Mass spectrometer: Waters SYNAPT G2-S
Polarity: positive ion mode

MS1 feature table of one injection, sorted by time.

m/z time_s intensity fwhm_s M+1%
230.9796 199 1.9e2 12 -
301.0726 199 1.8e2 30 -
98.9734 199 1.0e2 12 -
141.1375 200 1.1e3 4 -
351.3068 200 1.0e3 4 -
177.0530 200 9.5e2 6 -
109.1007 200 7.5e2 6 -
984.3475 200 4.9e2 5 52
354.0532 200 2.5e2 15 -
611.1562 201 5.8e2 6 -
119.0485 201 4.6e2 6 -
372.0623 201 1.9e2 21 -
279.8617 201 1.5e2 42 -
660.2447 203 7.5e2 6 -
277.1021 203 3.8e2 4 -
690.2534 203 3.3e2 5 -
100.9565 203 2.6e2 12 -
142.0861 203 2.1e2 12 -
112.9662 203 1.8e2 35 -
180.1020 203 1.4e2 9 -
130.0646 203 1.4e2 16 -
195.9278 203 1.1e2 6 -
270.8896 204 1.8e2 6 -
290.8568 204 1.5e2 11 -
322.8693 204 1.1e2 6 -
658.1488 205 8.6e2 10 25
239.1461 205 3.7e2 4 -
660.1631 205 3.2e2 5 -
219.8992 206 1.8e2 5 -
113.9403 206 8.3e1 5 -
404.1878 206 7.7e2 3 -
277.1646 206 5.1e2 3 -
114.0907 206 2.5e2 7 -
191.9360 206 2.1e2 6 -
98.9845 206 1.7e2 12 -
329.3447 206 1.4e2 8 -
121.9711 206 1.2e2 10 -
179.9890 206 1.2e2 15 -
407.9733 206 9.5e1 6 -
327.3096 207 8.6e2 11 -
659.1543 207 3.4e2 3 45
149.9054 207 2.6e2 19 -
270.8854 207 2.4e2 7 -
275.8858 207 2.3e2 14 -
156.0407 207 2.3e2 9 -
506.9783 207 1.9e2 9 -
182.9597 207 1.5e2 14 -
314.2777 208 7.2e2 7 -
242.1359 208 2.3e2 8 -
201.8873 208 2.0e2 12 -
188.9365 208 1.9e2 9 -
274.1014 208 1.9e2 7 -
249.9785 208 1.6e2 3 -
147.0431 209 9.6e2 4 -
167.9156 209 6.4e2 8 -
268.9094 209 3.1e2 14 -
281.8411 209 1.6e2 10 -
138.9703 209 1.2e2 11 -
339.9853 209 1.1e2 5 -
281.0965 210 1.0e3 6 -
158.0953 210 8.5e2 6 -
157.0822 210 3.3e2 15 -
321.1491 210 2.9e2 8 -
234.8600 210 1.8e2 9 -
184.1670 210 1.5e2 16 -
230.8892 210 1.2e2 10 -
96.9709 210 1.2e2 16 -
116.9749 210 6.1e1 11 -
145.0269 211 4.3e2 5 -
328.3120 211 3.5e2 8 -
191.9325 211 2.8e2 6 -
192.9310 211 2.5e2 8 -
141.9822 211 2.0e2 57 -
307.8545 211 1.9e2 8 -
149.0587 211 1.5e2 7 -
127.0379 211 1.4e2 7 -
337.1846 212 4.0e2 16 -
193.9150 212 1.3e2 9 -
346.1750 212 1.3e2 6 -
353.3250 213 1.1e3 5 -
84.9592 213 9.1e2 18 -
201.9546 213 3.8e2 37 -
467.1887 213 2.2e2 4 -
301.1237 213 1.9e2 4 -
241.8813 213 1.8e2 8 -
197.9137 213 1.7e2 8 -
140.0688 213 1.7e2 8 -
173.9602 213 9.0e1 10 -
144.0796 214 7.3e2 9 -
155.0332 214 3.9e2 6 -
291.1793 214 3.7e2 4 -
307.8588 214 2.5e2 8 -
196.9103 214 1.8e2 20 -
247.8903 214 1.6e2 8 -
118.9201 214 1.3e2 11 -
245.0956 215 3.9e2 9 -
413.2622 215 1.9e2 24 -
201.1065 215 1.7e2 8 -
172.8622 215 1.5e2 10 -
150.9130 215 1.2e2 21 -
